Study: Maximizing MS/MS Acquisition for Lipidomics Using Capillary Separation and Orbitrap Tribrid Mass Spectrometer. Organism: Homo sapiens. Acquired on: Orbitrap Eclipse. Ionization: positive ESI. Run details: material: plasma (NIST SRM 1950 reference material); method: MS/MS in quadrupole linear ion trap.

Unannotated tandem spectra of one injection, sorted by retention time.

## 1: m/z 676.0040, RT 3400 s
263.709 6
284.218 7
355.665 35
371.315 5
371.908 5
383.120 5
383.928 13
384.280 10
396.804 8
398.753 22
399.102 20
425.837 86
440.840 18
441.695 13
467.482 22
467.861 42
468.763 13
469.171 14
482.039 8
482.795 14
484.111 5
509.853 70
510.734 14
523.953 9
525.028 48
551.111 6
551.998 100
554.207 7
556.906 8
572.247 6
583.948 15
584.776 5
613.256 10
624.277 9
633.762 5
648.060 5

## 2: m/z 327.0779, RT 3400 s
56.979 3
73.038 9
85.067 3
89.104 2
95.062 3
99.028 24
111.059 3
132.932 3
153.100 3
154.127 5
170.018 3
195.020 3
206.828 3
221.108 85
225.016 35
227.019 7
228.787 3
230.041 5
234.189 3
238.975 100
241.819 2
243.022 2
252.000 3
257.927 3
310.092 4
310.975 3

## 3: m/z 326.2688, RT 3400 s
56.987 40
57.938 3
58.992 100
70.952 22
84.947 14
86.087 4
87.990 9
89.049 19
95.103 17
97.013 3
98.982 4
109.016 5
113.143 3
117.111 25
121.130 18
123.129 3
137.963 4
142.132 4
152.896 4
165.041 11
175.139 7
183.039 31
210.093 4
231.283 4
235.133 4
238.052 4
240.072 4
242.178 14
282.006 4
283.993 5
285.156 6
289.994 4
293.967 4
302.019 3
308.306 5
309.240 7

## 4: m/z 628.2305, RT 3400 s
73.031 21
90.972 24
150.071 22
167.113 34
168.077 28
221.091 81
222.094 17
223.210 70
225.112 88
226.123 38
226.881 20
227.270 71
228.938 28
239.075 21
239.994 57
241.049 90
242.890 26
283.008 16
295.124 16
297.178 78
299.060 68
300.042 33
300.933 100
302.116 22
303.161 26
354.930 47
355.335 17
359.048 16
360.854 25
369.118 17
370.977 51
371.347 40
371.836 36
372.440 22
456.240 17
488.384 17

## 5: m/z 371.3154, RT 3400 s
56.990 9
70.952 7
73.031 72
73.966 11
74.958 20
83.020 6
91.022 65
93.130 11
101.137 9
111.102 28
111.992 9
123.014 5
129.083 33
130.108 10
146.927 11
148.071 8
149.010 13
153.003 8
169.036 9
176.847 5
199.247 6
269.196 7
271.162 14
284.790 16
285.140 15
286.166 15
287.036 100
289.109 6
300.951 8
301.264 5
302.942 15
329.045 5
351.089 5
354.943 20
355.271 9
357.153 43

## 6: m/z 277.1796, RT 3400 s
56.974 47
57.986 67
59.986 39
72.037 20
83.012 11
86.050 15
93.090 12
95.127 15
104.998 24
107.143 26
114.125 12
123.159 18
146.171 17
146.993 11
157.110 25
159.941 51
170.896 30
173.923 14
177.891 14
185.975 21
187.205 27
201.805 32
203.114 33
207.896 13
213.823 16
217.848 15
221.926 59
223.858 12
234.991 17
235.942 68
236.267 100
236.882 13
250.173 15
259.926 18
260.325 16
260.882 37

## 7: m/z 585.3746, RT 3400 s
86.003 21
90.913 35
102.119 48
110.058 23
123.033 42
133.891 22
181.089 17
184.191 100
184.933 17
199.059 19
202.113 61
265.868 17
283.889 51
284.194 71
285.254 23
302.265 32
317.349 18
324.388 17
329.165 23
361.158 29
370.923 18
371.998 24
387.120 20
402.905 20
412.313 21
423.313 18
433.198 29
440.807 19
467.361 46
471.363 20
484.753 20
497.180 17
500.270 17
508.095 28
511.483 22
567.365 36

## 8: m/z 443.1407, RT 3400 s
56.928 6
71.006 11
97.108 2
121.074 6
139.075 15
149.063 2
167.115 2
185.133 31
203.125 100
239.111 3
240.094 2
315.371 3

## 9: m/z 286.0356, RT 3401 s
54.943 17
56.976 13
64.994 15
69.026 47
72.996 15
95.099 29
99.084 100
107.029 16
111.134 47
117.068 18
121.149 12
123.034 13
125.047 15
147.031 16
160.900 26
161.913 88
163.043 21
164.172 16
173.106 17
177.037 12
180.048 15
189.835 14
203.065 15
213.040 12
217.847 32
218.182 36
220.051 20
231.013 12
235.749 13
236.117 13
241.191 12
246.108 13
259.026 12
268.921 23
269.268 16
271.017 20

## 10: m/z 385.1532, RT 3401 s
56.979 18
73.029 12
90.996 18
100.945 27
111.045 69
129.060 100
130.885 3
147.058 58
149.057 6
149.942 4
161.800 4
166.956 13
167.931 5
170.189 4
191.037 4
202.242 3
218.917 9
223.119 7
224.131 4
225.183 6
226.135 19
226.896 7
227.269 9
227.764 8
228.087 12
239.141 8
241.132 4
246.945 4
285.068 26
299.317 6
300.003 9
301.199 8
302.014 5
354.823 13
355.176 31
371.034 3

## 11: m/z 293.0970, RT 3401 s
57.084 12
58.900 12
69.071 8
71.083 8
80.991 4
82.943 5
94.913 6
101.002 100
101.999 6
104.938 5
109.041 6
121.074 5
122.978 51
130.964 5
135.103 5
138.918 6
144.917 4
148.938 13
153.168 4
161.112 3
173.087 7
177.020 6
181.096 5
188.985 4
193.066 13
197.818 7
202.092 12
203.188 4
209.166 12
219.249 5
233.154 8
234.965 4
236.983 5
251.073 6
269.921 4
275.112 8

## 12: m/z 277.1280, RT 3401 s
54.912 4
56.968 25
81.038 7
83.018 5
93.014 4
95.063 4
109.028 5
121.106 6
123.155 5
131.004 12
133.085 8
135.097 7
137.150 8
138.993 4
146.993 7
150.986 4
157.069 19
159.117 24
161.088 8
164.976 5
170.902 4
173.013 4
175.108 4
177.010 6
178.975 11
183.092 14
189.186 9
193.222 7
203.148 9
216.986 4
221.070 45
231.182 5
235.166 100
240.991 4
249.179 4
258.996 5

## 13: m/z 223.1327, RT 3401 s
44.915 5
56.967 5
69.068 3
73.005 21
74.103 2
74.928 10
81.018 3
89.081 2
91.091 19
92.056 3
95.064 3
97.110 2
105.025 2
107.143 4
109.107 3
123.162 4
124.985 3
135.089 4
148.999 100
163.160 3
177.109 7
209.015 5

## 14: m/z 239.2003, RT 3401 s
54.920 5
56.937 20
58.964 10
69.002 9
71.059 6
73.066 46
81.074 9
85.090 4
86.989 4
88.979 27
91.022 81
93.059 4
95.019 9
97.024 6
105.086 23
109.056 7
110.906 5
113.144 4
119.103 9
133.095 9
135.113 6
137.044 8
148.988 10
151.062 6
153.037 4
155.051 8
161.082 4
163.083 8
165.024 8
166.979 5
169.031 4
179.203 7
183.013 6
192.992 5
221.090 100
226.935 5

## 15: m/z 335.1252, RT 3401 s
56.916 47
70.950 28
83.951 35
85.044 68
95.120 27
100.025 43
114.895 24
121.083 64
123.102 70
124.904 25
147.914 23
149.009 77
150.064 100
159.995 33
163.100 41
195.092 23
199.792 23
203.248 23
209.201 29
211.130 30
218.247 31
220.115 53
228.963 47
231.145 38
245.305 43
250.011 42
250.973 28
258.107 52
258.908 22
261.296 25
272.012 27
273.283 36
288.035 51
301.191 38
318.196 87
319.316 30

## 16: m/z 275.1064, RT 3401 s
56.913 17
68.985 8
70.982 10
81.037 12
83.016 13
86.873 9
95.043 35
97.079 12
100.967 9
105.025 100
106.890 13
109.020 16
111.047 12
121.036 24
123.127 28
133.017 18
135.078 20
136.961 17
149.174 12
159.059 8
162.972 10
168.844 14
173.011 20
176.918 15
177.228 10
189.007 9
197.066 41
199.167 15
201.049 28
203.056 10
215.229 11
219.021 13
233.133 10
247.278 14
256.989 28
257.311 32

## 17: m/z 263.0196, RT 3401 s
56.958 34
57.905 14
81.047 13
91.081 17
95.092 15
96.945 23
101.129 33
115.069 25
118.835 17
131.965 27
144.165 19
144.973 12
148.055 12
149.002 21
149.931 16
160.032 18
162.066 100
162.994 54
164.001 25
165.121 18
166.094 12
175.031 22
176.081 26
177.856 16
180.162 18
203.860 21
204.189 15
216.069 33
217.976 51
219.995 21
221.971 56
227.859 24
229.169 17
236.044 37
245.942 42
247.153 15

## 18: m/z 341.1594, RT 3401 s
54.936 15
56.987 7
72.972 100
74.947 7
81.056 5
83.006 4
85.052 2
98.986 94
225.118 3
269.124 5
298.879 5
325.017 36

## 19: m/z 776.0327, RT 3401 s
206.049 12
294.847 13
356.837 22
372.915 19
385.164 21
396.779 12
421.690 12
426.782 42
441.679 14
468.893 72
469.314 21
479.660 18
483.828 41
484.260 17
495.405 13
495.895 22
497.120 14
510.846 73
511.199 62
514.825 68
516.533 14
527.158 17
538.851 12
542.915 100
549.838 16
551.841 20
552.965 27
565.038 27
565.862 12
578.950 49
585.007 26
591.830 14
592.359 13
606.025 46
643.102 23
716.066 99

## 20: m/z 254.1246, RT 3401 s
54.897 5
57.030 17
69.072 5
70.007 6
70.945 6
86.943 9
93.093 4
95.008 100
97.083 9
98.021 4
99.058 9
109.074 7
119.065 5
121.080 5
122.068 5
123.066 5
124.881 10
134.122 6
138.065 5
140.074 16
141.041 6
149.058 8
152.973 18
154.078 5
161.049 8
172.143 9
179.930 11
194.244 4
197.109 15
198.136 21
199.126 6
199.805 14
207.805 5
209.113 54
210.185 7
226.016 9

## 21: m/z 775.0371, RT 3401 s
183.963 16
220.926 37
222.185 15
222.905 21
225.917 46
226.746 19
227.178 17
240.107 28
240.851 23
282.097 18
283.015 17
295.290 34
298.348 16
314.223 17
384.037 35
397.853 16
398.706 18
425.425 21
432.771 27
467.867 100
481.904 17
495.103 30
503.586 29
509.865 60
513.781 25
515.003 19
521.171 18
525.861 40
551.936 34
578.107 31
589.956 21
591.519 23
604.970 33
625.295 16
674.719 34
714.864 79

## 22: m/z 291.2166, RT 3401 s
56.956 40
59.029 21
82.950 9
85.006 10
95.056 19
98.859 9
100.093 10
100.976 15
105.111 13
107.095 9
111.017 6
121.077 100
123.031 17
134.910 8
147.133 7
149.044 14
163.086 6
174.085 6
179.072 7
187.151 8
195.013 8
197.194 38
201.998 13
213.045 10
217.003 7
217.818 7
219.047 7
221.227 6
226.921 9
228.153 7
233.004 6
235.129 7
243.135 12
249.036 20
262.864 14
273.213 20

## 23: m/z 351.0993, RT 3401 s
56.920 10
59.011 18
72.067 6
80.872 7
84.049 6
95.132 9
99.008 9
100.990 66
111.115 5
119.945 17
123.011 21
141.188 7
170.965 8
172.005 6
199.066 5
199.909 7
202.179 15
205.941 5
207.063 9
209.962 13
219.171 8
221.088 10
227.925 100
228.279 46
231.042 7
246.216 7
267.220 5
273.318 5
291.113 9
301.202 6
302.285 6
304.963 6
308.809 12
332.741 5
333.351 14
334.673 5

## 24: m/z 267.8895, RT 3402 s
69.921 3
73.005 6
84.108 7
86.071 7
87.113 3
98.036 3
98.977 3
101.058 6
105.947 3
109.149 19
112.121 4
116.911 5
131.977 3
133.992 3
134.919 4
138.168 3
148.825 4
149.156 3
150.986 7
153.100 9
158.975 5
179.008 5
186.152 5
190.959 4
195.189 13
196.787 15
197.138 5
206.894 8
211.123 100
222.221 6
223.169 40
231.993 3
233.090 9
258.970 3
260.883 3
262.278 3

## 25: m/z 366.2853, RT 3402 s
57.071 10
59.001 22
68.980 8
71.036 16
82.992 13
86.991 20
88.118 14
89.061 17
100.894 100
115.078 31
127.826 6
138.166 16
139.023 9
142.010 7
156.107 10
157.064 16
170.039 7
170.901 8
173.167 7
180.212 19
183.108 9
199.118 10
205.186 9
213.247 9
236.076 7
260.249 8
278.280 7
291.244 8
297.681 12
302.787 11
306.210 18
312.139 11
324.338 10
346.306 7
349.202 20
357.253 20

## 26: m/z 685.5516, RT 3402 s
73.031 10
91.007 17
97.050 6
109.075 9
122.871 8
166.977 8
176.958 7
201.943 6
221.145 7
225.074 17
225.995 7
227.087 10
239.138 17
239.825 7
253.887 11
256.066 9
272.277 8
276.078 8
279.943 7
284.316 8
285.056 17
299.025 20
325.866 8
341.774 8
354.960 28
356.037 24
359.065 44
359.686 41
360.105 27
411.793 6
429.026 8
429.337 11
430.000 23
509.078 6
509.547 7
570.640 100

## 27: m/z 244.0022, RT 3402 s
54.933 44
57.976 8
69.062 3
72.949 16
83.060 53
84.902 11
99.039 3
102.967 7
111.981 33
113.986 4
115.979 6
117.045 6
121.036 3
129.852 17
131.937 15
134.051 5
141.915 7
144.065 3
155.870 4
157.903 22
159.991 100
160.870 3
161.941 7
167.985 4
170.021 9
171.988 3
177.818 4
183.997 3
186.006 5
187.963 7
198.122 4
213.994 12
215.968 40
226.096 7
231.925 4
234.079 12

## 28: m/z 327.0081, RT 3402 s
57.013 4
68.966 3
73.066 7
91.098 10
98.935 20
148.981 3
154.015 4
175.896 3
180.953 2
198.058 4
221.059 69
225.078 30
226.910 5
229.093 4
230.193 3
233.947 8
239.067 100

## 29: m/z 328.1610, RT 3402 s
56.973 2
73.012 2
98.975 100
128.901 6
159.101 3
174.956 12
176.997 5
187.030 3
221.039 6
221.992 15
225.184 3
226.035 5
239.102 5
240.035 18
287.830 3
311.206 3

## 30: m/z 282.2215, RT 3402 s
54.908 18
56.956 90
58.921 19
69.052 44
70.948 46
72.888 100
85.088 17
87.032 17
88.026 18
88.930 33
91.067 27
91.967 18
111.133 17
114.938 16
117.042 13
123.097 17
139.176 14
141.995 16
150.931 22
151.896 18
164.904 46
166.175 18
168.107 12
169.851 27
191.242 13
193.081 12
193.975 16
200.099 21
210.147 32
222.137 17
225.087 38
241.949 14
247.296 21
265.869 49
266.966 23
267.969 96

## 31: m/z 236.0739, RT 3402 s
56.953 53
57.962 12
58.942 5
60.022 2
69.007 4
77.055 9
83.930 2
95.026 44
95.997 4
102.097 3
103.976 14
105.026 7
108.022 2
109.091 5
109.951 2
121.122 2
122.009 3
135.012 5
141.018 50
143.031 3
147.030 4
158.960 7
171.148 7
177.126 2
179.065 17
180.065 55
182.855 2
197.787 2
217.970 3
219.055 100

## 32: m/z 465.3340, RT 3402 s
56.932 9
74.912 9
85.968 11
91.003 23
92.920 9
101.989 12
111.104 12
141.146 10
148.994 15
149.854 9
167.163 19
172.135 8
226.173 18
296.124 9
313.200 10
327.287 13
337.170 17
341.895 21
343.311 13
343.829 10
344.175 27
348.045 16
359.802 28
360.944 74
361.408 17
361.714 21
362.128 100
371.325 12
405.127 9
423.795 8
431.775 20
432.170 83
437.144 11
447.181 17
448.146 14
456.017 8

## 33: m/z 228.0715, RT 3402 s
54.943 35
55.984 12
56.973 12
60.036 14
67.030 2
68.946 2
70.015 3
70.976 6
72.989 11
74.020 3
83.081 15
83.968 12
85.049 5
88.121 12
92.984 2
95.016 13
96.130 2
96.904 2
104.951 4
108.107 2
109.068 5
115.073 2
120.135 1
133.058 3
138.145 2
142.098 1
148.941 1
155.059 2
167.926 3
181.974 1
186.162 6
200.138 15
210.017 6
210.947 1
218.022 11
228.069 100

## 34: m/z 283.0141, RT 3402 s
54.917 11
56.963 2
88.002 37
142.043 100

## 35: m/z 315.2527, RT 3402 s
55.065 13
57.031 100
68.944 28
71.000 32
72.030 11
80.991 38
83.078 17
91.064 14
92.082 16
95.048 11
97.090 15
99.045 11
102.110 34
111.912 14
116.051 11
121.140 17
122.158 22
123.107 32
128.145 14
139.123 25
140.079 54
149.937 24
150.963 11
163.099 15
176.093 12
203.022 15
204.097 28
207.138 13
210.987 13
215.822 17
216.227 15
227.012 23
253.075 14
257.078 17
259.961 41
298.903 15

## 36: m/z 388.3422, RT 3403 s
56.986 12
70.995 20
72.939 7
91.031 5
101.097 23
102.108 3
111.017 59
128.955 100
146.981 52
149.086 3
149.963 4
166.909 6
173.934 3
221.068 4
221.987 3
223.115 6
224.129 3
226.101 11
227.157 7
227.906 5
229.029 4
240.013 5
241.072 3
241.972 3
247.170 4
284.732 6
285.132 9
285.685 4
297.207 3
299.052 3
300.015 2
301.049 3
302.051 4
340.845 2
354.951 18
355.304 6

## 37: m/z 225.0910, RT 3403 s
54.927 100
57.025 6
69.027 5
72.949 19
80.982 3
83.044 47
84.971 2
95.061 7
100.111 5
107.072 4
109.097 3
111.029 2
121.062 4
123.139 2
125.114 3
148.986 2
209.085 3

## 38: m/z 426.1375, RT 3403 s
56.992 8
71.066 15
81.099 3
97.069 3
121.116 12
139.108 29
149.083 2
157.129 2
167.113 2
185.088 26
203.123 100

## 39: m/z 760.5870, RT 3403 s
91.044 3
101.123 2
112.947 2
117.125 3
136.075 3
184.048 100
185.131 18
185.943 7
242.112 2
266.109 3
357.954 2
360.822 2
394.866 3
404.033 2
451.666 2
475.805 3
538.363 4
539.478 2
590.987 6
661.637 3
672.440 2
675.417 4
678.207 3
696.029 5

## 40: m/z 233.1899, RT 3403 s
54.931 40
56.947 78
58.965 61
69.103 39
71.928 15
81.085 17
84.946 29
95.043 37
99.015 26
104.996 34
107.065 34
109.056 19
119.112 17
121.049 24
130.986 21
133.074 25
135.152 15
144.963 66
147.139 22
148.950 20
158.933 41
161.029 29
162.976 100
169.102 13
170.957 16
173.152 31
174.852 30
175.207 14
179.156 21
187.177 38
191.082 39
205.014 15
215.035 60
216.981 34
218.894 57
219.211 20
